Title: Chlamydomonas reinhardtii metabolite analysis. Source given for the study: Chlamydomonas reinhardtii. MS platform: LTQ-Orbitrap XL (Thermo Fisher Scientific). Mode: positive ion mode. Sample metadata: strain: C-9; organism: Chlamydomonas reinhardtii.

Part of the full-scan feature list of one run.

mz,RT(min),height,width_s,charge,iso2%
325.1046,14.56,5.4e4,105,-,-
655.7531,14.56,5.4e4,14,-,-
371.0251,14.56,5.3e4,14,-,-
555.8175,14.56,5.2e4,17,-,-
542.7313,14.56,5.0e4,17,-,-
612.7166,14.56,4.8e4,17,-,-
733.7481,14.56,4.7e4,14,-,-
479.8635,14.56,4.7e4,17,-,-
587.7652,14.56,4.6e4,14,-,-
291.9595,14.56,4.5e4,14,-,-
436.9710,14.56,4.4e4,14,-,-
450.7599,14.56,4.2e4,24,-,-
639.7787,14.56,4.2e4,14,-,-
534.7212,14.56,4.1e4,21,-,-
1139.6060,14.56,4.1e4,102,1,-
664.7299,14.56,4.0e4,24,-,-
567.8235,14.56,4.0e4,14,-,-
463.8896,14.56,3.9e4,17,-,-
846.6290,14.56,3.8e4,17,-,-
501.8456,14.56,3.7e4,17,-,-
383.8847,14.56,3.6e4,14,-,-
551.8497,14.56,3.6e4,17,-,-
890.3520,14.56,3.6e4,27,2,-
623.8047,14.56,3.6e4,14,-,-
583.7975,14.56,3.6e4,14,-,-
550.9219,14.56,3.5e4,14,-,-
382.7724,14.56,3.5e4,21,-,-
768.6336,14.56,3.3e4,17,-,-
707.7663,14.56,3.3e4,14,-,-
764.6654,14.56,3.3e4,14,-,-
259.9025,14.56,3.2e4,27,-,-
526.7572,14.62,2.0e5,21,-,-
448.7617,14.62,1.4e5,24,-,-
176.8940,14.62,1.3e5,44,-,-
662.7322,14.62,1.1e5,24,-,-
678.7061,14.62,9.4e4,21,-,-
214.8499,14.62,9.1e4,27,-,-
528.7553,14.62,8.4e4,21,-,-
532.7232,14.62,8.0e4,24,-,-
746.6935,14.62,6.3e4,21,-,-
730.7198,14.62,6.2e4,21,-,-
752.6595,14.62,5.1e4,21,-,-
616.6845,14.62,4.9e4,21,-,-
830.6549,14.62,4.7e4,21,-,-
882.3647,14.62,4.4e4,53,2,-
433.9002,14.62,4.4e4,20,-,-
684.6721,14.62,4.3e4,24,-,-
648.7560,14.62,3.9e4,21,-,-
723.7404,14.62,3.7e4,14,-,-
898.6430,14.62,3.6e4,21,-,-
564.7947,14.62,3.5e4,27,-,-
832.6528,14.62,3.4e4,17,-,-
924.3453,14.62,3.2e4,24,2,-
578.7708,14.67,1.7e5,24,-,-
848.8720,14.67,7.0e4,44,2,-
814.6813,14.67,5.5e4,21,-,-
586.7346,14.67,4.6e4,24,-,-
748.6914,14.67,3.7e4,21,-,-
882.6684,14.67,3.2e4,21,-,-
432.7879,14.73,2.0e5,27,-,-
478.8354,14.73,2.0e5,30,-,-
500.7752,14.73,1.6e5,27,-,-
260.8974,14.73,1.6e5,34,-,-
516.7492,14.73,1.5e5,24,-,-
562.7968,14.73,1.4e5,27,-,-
484.8013,14.73,1.1e5,27,-,-
646.7581,14.73,9.6e4,24,-,-
568.7627,14.73,9.1e4,27,-,-
282.8372,14.73,8.7e4,27,-,-
242.8833,14.73,8.5e4,31,-,-
600.7106,14.73,8.1e4,24,-,-
366.7986,14.73,7.9e4,24,-,-
630.7843,14.73,7.9e4,24,-,-
462.8615,14.73,7.8e4,31,-,-
326.8445,14.73,7.0e4,27,-,-
434.7860,14.73,6.4e4,27,-,-
580.7688,14.73,6.2e4,24,-,-
298.8111,14.73,5.3e4,24,-,-
652.7241,14.73,5.1e4,24,-,-
518.7473,14.73,5.0e4,24,-,-
668.6982,14.73,4.6e4,24,-,-
736.6855,14.73,4.5e4,24,-,-
714.7458,14.73,4.3e4,24,-,-
798.7072,14.73,4.2e4,24,-,-
418.8119,14.73,3.8e4,27,-,-
438.7538,14.73,3.4e4,27,-,-
614.8103,14.73,3.2e4,24,-,-
394.8740,14.79,2.0e5,31,-,-
416.8139,14.79,1.8e5,30,-,-
584.7367,14.79,1.1e5,24,-,-
400.8400,14.79,1.1e5,20,-,-
332.8105,14.79,9.5e4,27,-,-
316.8366,14.79,9.0e4,75,-,-
310.8706,14.79,8.5e4,31,-,-
198.8760,14.79,8.3e4,57,-,-
310.8286,14.79,8.0e4,44,-,-
400.7978,14.79,7.8e4,31,-,-
546.8228,14.79,7.4e4,27,-,-
350.8246,14.79,6.7e4,27,-,-
416.7718,14.79,5.5e4,27,-,-
266.8633,14.79,5.1e4,66,-,-
552.7887,14.79,4.5e4,27,-,-
468.8273,14.79,4.3e4,27,-,-
480.8336,14.79,4.3e4,31,-,-
244.9234,14.79,4.0e4,31,-,-
502.7734,14.79,3.8e4,27,-,-
602.7085,14.79,3.6e4,24,-,-
334.8506,14.79,3.5e4,27,-,-
468.7853,14.79,3.5e4,17,-,-
570.7609,14.79,3.4e4,24,-,-
530.8489,14.79,3.2e4,20,-,-
294.8546,14.84,1.8e5,70,-,-
840.3835,14.90,1.6e5,73,2,-
499.8746,14.90,1.0e5,20,-,-
1125.6365,14.90,9.2e4,79,1,-
235.1747,14.90,7.7e4,20,-,-
567.8620,14.90,7.0e4,20,-,-
160.9201,14.90,6.5e4,82,-,-
194.1175,14.90,6.5e4,136,-,-
505.8404,14.90,6.3e4,17,-,-
551.8880,14.90,6.2e4,20,-,-
433.8854,14.90,4.9e4,13,-,-
363.8999,14.90,4.9e4,20,-,-
589.8019,14.90,4.6e4,17,-,-
583.8361,14.90,4.5e4,17,-,-
573.8279,14.90,4.4e4,20,-,-
515.8486,14.90,4.3e4,17,-,-
908.3508,14.90,4.1e4,66,2,-
635.8497,14.90,3.8e4,13,-,-
657.7894,14.90,3.6e4,20,-,-
719.8112,14.90,3.4e4,13,-,-
415.9133,14.95,1.7e5,20,-,-
279.9385,14.95,1.6e5,13,-,-
399.9394,14.95,1.3e5,24,-,-
431.8873,14.95,1.1e5,17,-,-
337.9179,14.95,1.1e5,20,-,-
483.9007,14.95,1.0e5,20,-,-
421.8791,14.95,1.0e5,20,-,-
848.3706,14.95,9.5e4,41,-,-
405.9053,14.95,9.1e4,24,-,-
489.8668,14.95,7.8e4,17,-,-
353.8918,14.95,7.5e4,20,-,-
467.9267,14.95,7.4e4,20,-,-
383.9654,14.95,6.9e4,20,-,-
488.9662,14.95,6.6e4,14,-,-
473.8927,14.95,5.7e4,20,-,-
437.8532,14.95,5.6e4,20,-,-
472.9921,14.95,5.5e4,17,-,-
321.9439,14.95,5.3e4,23,-,-
349.9241,14.95,5.2e4,13,-,-
420.9787,14.95,4.3e4,14,-,-
557.8541,14.95,4.3e4,20,-,-
266.2325,14.95,4.3e4,105,-,-
556.9533,14.95,4.2e4,17,-,-
352.9912,14.95,4.2e4,14,-,-
451.8686,14.95,3.9e4,17,-,-
224.1856,14.95,3.8e4,69,-,-
494.9319,14.95,3.6e4,14,-,-
281.9366,14.95,3.5e4,13,-,-
457.8767,14.95,3.4e4,20,-,-
504.9401,14.95,3.2e4,17,-,-
219.0975,15.01,1.9e5,27,-,-
315.9780,15.01,1.9e5,20,-,-
321.0434,15.01,1.5e5,17,-,-
337.0173,15.01,1.2e5,17,-,-
435.8947,15.01,6.4e4,20,-,-
456.9761,15.01,6.1e4,14,-,-
405.0046,15.01,5.9e4,17,-,-
389.0308,15.01,5.7e4,14,-,-
300.0041,15.01,5.6e4,23,-,-
305.0694,15.01,5.3e4,17,-,-
383.9234,15.01,5.3e4,20,-,-
419.9210,15.01,4.7e4,23,-,-
473.8509,15.01,4.3e4,31,-,-
441.0023,15.01,4.2e4,14,-,-
478.9579,15.01,4.1e4,14,-,-
389.9314,15.01,4.0e4,23,-,-
317.9340,15.01,3.7e4,14,-,-
272.8727,15.01,3.5e4,70,-,-
283.9881,15.07,1.0e5,20,-,-
232.0168,15.07,9.1e4,23,-,-
367.9494,15.07,3.6e4,23,-,-
282.1195,15.12,1.6e5,30,1,-
256.8988,15.12,1.1e5,78,-,-
151.9510,15.12,5.2e4,17,-,-
355.9132,15.12,3.4e4,20,-,-
313.9413,15.18,9.6e4,23,-,-
209.9565,15.18,9.4e4,20,-,-
282.0485,15.18,7.0e4,29,-,-
271.9519,15.18,6.6e4,23,-,-
287.9258,15.18,6.3e4,23,-,-
299.9258,15.18,5.2e4,16,-,-
843.2538,15.18,4.9e4,39,1,-
320.0753,15.18,4.8e4,40,-,-
277.9439,15.18,4.5e4,16,-,-
231.9384,15.18,4.5e4,20,-,-
297.9673,15.18,4.4e4,23,-,-
283.9519,15.18,4.2e4,19,-,-
255.9779,15.18,3.9e4,16,-,-
215.9645,15.18,3.8e4,23,-,-
